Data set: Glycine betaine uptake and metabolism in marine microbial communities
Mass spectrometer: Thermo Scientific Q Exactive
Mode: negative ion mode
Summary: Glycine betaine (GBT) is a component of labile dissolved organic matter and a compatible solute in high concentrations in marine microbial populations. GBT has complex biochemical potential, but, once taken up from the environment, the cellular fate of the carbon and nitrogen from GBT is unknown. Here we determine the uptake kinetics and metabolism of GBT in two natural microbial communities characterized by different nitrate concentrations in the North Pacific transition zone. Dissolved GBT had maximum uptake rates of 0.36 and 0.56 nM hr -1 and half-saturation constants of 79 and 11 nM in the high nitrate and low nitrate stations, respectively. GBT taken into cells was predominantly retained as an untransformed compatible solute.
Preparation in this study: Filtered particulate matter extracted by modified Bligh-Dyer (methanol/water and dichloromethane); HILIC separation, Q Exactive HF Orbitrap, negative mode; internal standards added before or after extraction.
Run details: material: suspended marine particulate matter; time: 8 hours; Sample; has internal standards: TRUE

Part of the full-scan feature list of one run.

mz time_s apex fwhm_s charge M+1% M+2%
80.964 5 8.9e6 5 - - -
107.035 5 8.7e6 6 - - -
83.024 5 7.7e6 4 - - -
145.051 5 4.1e6 4 - - -
68.013 5 3.8e6 4 - - -
122.035 5 3.6e6 4 - - -
136.050 5 3.2e6 4 - - -
131.035 5 3.1e6 5 - - -
96.959 5 2.0e6 5 - - -
157.051 5 1.9e6 6 - - -
82.029 5 1.9e6 4 - - -
108.019 5 1.9e6 5 - - -
171.067 5 1.5e6 8 - - -
98.023 5 1.3e6 4 - - -
69.008 5 1.1e6 4 - - -
61.987 7 2.4e7 6 - - -
135.944 7 1.7e7 4 - - -
85.998 7 1.5e7 5 - - -
137.939 7 6.7e6 4 - - -
114.935 7 6.1e6 4 - - -
109.941 7 1.2e6 4 - - -
283.264 8 1.5e6 427 - - -
255.233 9 1.6e6 428 - - -
60.008 11 4.1e6 27 - - -
60.988 13 6.4e6 12 - - -
62.996 14 7.4e6 50 - - -
75.007 15 1.9e6 177 - - -
60.983 15 1.0e6 10 - - -
86.023 16 1.6e6 53 - - -
60.983 16 1.4e6 15 - - -
60.992 20 7.0e8 48 - - -
212.074 20 9.8e7 21 1 10 4
156.011 21 1.0e7 494 - - -
249.976 21 1.1e6 502 - - -
106.040 23 4.0e7 4 1 5 -
109.039 23 4.2e6 4 - - -
132.056 23 3.5e6 7 - - -
65.013 23 3.1e6 4 - - -
82.040 23 3.1e6 4 - - -
145.051 23 2.8e6 6 - - -
92.024 23 2.7e6 4 - - -
130.040 23 2.0e6 6 - - -
136.050 23 1.8e6 4 - - -
131.035 23 1.6e6 7 - - -
133.051 23 1.6e6 7 - - -
121.051 23 1.6e6 7 - - -
157.051 23 1.4e6 6 - - -
163.062 23 1.4e6 6 - - -
171.067 23 1.4e6 7 - - -
148.051 23 1.4e6 4 - - -
118.040 23 1.3e6 7 - - -
147.067 23 1.3e6 4 - - -
159.067 23 1.3e6 6 - - -
66.008 23 1.2e6 7 - - -
111.055 23 1.1e6 4 - - -
110.035 23 1.1e6 4 - - -
90.008 23 1.1e6 8 - - -
122.035 23 1.0e6 6 - - -
95.024 23 1.0e6 4 - - -
61.000 28 1.5e6 34 - - -
60.967 29 1.4e6 6 - - -
130.040 31 1.3e6 9 - - -
131.035 31 1.2e6 6 - - -
107.043 32 1.1e6 9 - - -
109.039 33 2.6e6 7 1 7 -
65.013 33 2.2e6 5 - - -
82.040 33 1.8e6 8 - - -
92.024 33 1.5e6 8 - - -
60.983 35 1.4e6 20 - - -
61.001 36 1.1e6 4 - - -
107.035 39 3.9e6 7 - - -
145.051 39 1.4e6 6 - - -
133.051 39 1.1e6 6 - - -
60.983 42 1.2e6 11 - - -
107.035 48 2.3e6 7 1 5 -
65.013 49 2.1e6 5 - - -
106.040 50 1.9e7 5 1 5 1
83.024 50 3.6e6 4 - - -
109.039 50 2.8e6 5 - - -
91.029 50 2.5e6 6 - - -
82.040 50 2.2e6 4 - - -
92.024 50 1.4e6 5 - - -
145.051 50 1.4e6 5 - - -
61.000 50 1.2e6 10 - - -
68.013 50 1.1e6 5 - - -
60.983 52 1.4e6 9 - - -
61.987 53 2.4e6 7 - - -
61.995 55 8.9e6 4 - - -
61.017 57 1.2e6 12 - - -
106.040 60 1.8e7 8 1 5 -
107.035 60 3.4e6 8 - - -
132.056 60 2.2e6 9 - - -
91.029 60 2.2e6 8 - - -
92.024 60 1.3e6 7 - - -
121.051 60 1.0e6 7 - - -
120.055 60 1.0e6 8 - - -
83.024 61 3.6e6 6 - - -
109.039 61 2.8e6 8 1 6 -
65.013 61 2.3e6 5 - - -
82.040 61 1.9e6 5 - - -
145.051 61 1.3e6 9 - - -
61.000 65 1.3e6 26 - - -
60.008 69 2.3e6 173 - - -
60.992 70 6.7e8 27 - - -
62.996 70 7.6e6 40 1 2 -
60.967 71 1.4e6 5 - - -
106.040 79 3.0e7 6 1 6 -
107.035 79 5.0e6 7 - - -
109.039 79 4.4e6 3 1 4 -
83.024 79 3.9e6 6 - - -
82.040 79 3.2e6 4 - - -
91.029 79 3.0e6 6 - - -
132.056 79 2.9e6 9 - - -
65.013 79 2.9e6 4 - - -
145.051 79 2.6e6 5 - - -
92.024 79 2.4e6 5 - - -
133.051 79 1.6e6 5 - - -
120.055 79 1.6e6 21 - - -
136.050 79 1.5e6 5 - - -
121.051 79 1.5e6 7 - - -
131.035 79 1.4e6 7 - - -
171.067 79 1.4e6 6 - - -
148.050 79 1.4e6 6 - - -
163.062 79 1.3e6 7 - - -
130.040 79 1.3e6 7 - - -
68.013 79 1.2e6 6 - - -
186.078 79 1.1e6 6 - - -
159.067 79 1.1e6 5 - - -
118.040 79 1.1e6 11 - - -
66.008 79 1.1e6 8 - - -
123.055 79 1.0e6 6 - - -
150.066 79 1.0e6 6 - - -
111.055 79 1.0e6 6 - - -
157.051 79 1.0e6 12 - - -
105.045 80 1.2e6 8 - - -
60.992 83 6.4e8 15 - - -
61.987 86 2.5e6 43 - - -
60.983 88 1.4e6 7 - - -
60.967 89 1.2e6 14 - - -
109.039 90 3.3e6 8 - - -
65.013 90 2.1e6 6 - - -
92.024 90 1.9e6 7 - - -
94.979 99 2.2e6 121 - - -
116.927 102 3.1e6 26 - - -
82.040 102 1.9e6 7 - - -
106.040 103 1.8e7 7 - - -
61.001 103 1.2e6 9 - - -
61.000 109 1.4e6 16 - - -
193.090 109 1.2e6 6 - - -
162.981 109 1.2e6 6 - - -
293.176 111 1.1e6 9 1 19 -
107.035 112 2.3e6 5 - - -
199.170 112 1.4e6 8 1 16 -
60.967 115 1.0e6 14 - - -
171.138 116 2.4e6 8 1 14 -
106.040 117 2.7e7 4 1 5 -
107.035 117 5.9e6 4 - - -
132.056 117 3.7e6 4 - - -
120.055 117 2.4e6 4 - - -
130.040 117 2.0e6 4 - - -
145.051 117 2.0e6 4 - - -
105.045 117 1.7e6 4 - - -
157.051 117 1.6e6 4 - - -
118.040 117 1.6e6 4 - - -
171.067 117 1.4e6 4 - - -
159.067 117 1.2e6 4 - - -
147.066 117 1.1e6 4 - - -
61.987 118 2.7e6 8 - - -
157.122 120 9.0e6 7 1 9 -
61.000 120 1.4e6 30 - - -
131.035 121 1.9e6 7 - - -
106.040 122 2.1e7 4 1 6 -
107.035 122 4.4e6 4 - - -
132.056 122 3.1e6 4 - - -
91.029 122 2.5e6 5 - - -
109.039 122 2.2e6 5 - - -
120.055 122 1.7e6 4 - - -
145.051 122 1.6e6 4 - - -
121.051 122 1.2e6 4 - - -
130.040 122 1.2e6 4 - - -
171.067 122 1.2e6 5 - - -
105.045 122 1.2e6 4 - - -
133.051 122 1.1e6 4 - - -
118.040 122 1.0e6 4 - - -
143.107 126 4.7e6 10 1 9 -
207.011 127 2.9e6 7 1 11 -
116.927 129 2.4e6 43 - - -
60.983 129 1.3e6 12 - - -
61.987 130 2.4e6 35 - - -
60.967 130 1.4e6 7 - - -
61.016 131 1.0e6 5 - - -
129.091 133 2.4e6 7 1 13 -
246.113 134 2.0e6 6 1 14 -
83.024 135 4.1e6 4 - - -
82.040 135 2.5e6 4 - - -
132.056 135 2.5e6 4 - - -
65.013 135 2.3e6 4 - - -
92.024 135 1.6e6 5 - - -
105.045 135 1.2e6 8 - - -
136.050 135 1.1e6 4 - - -
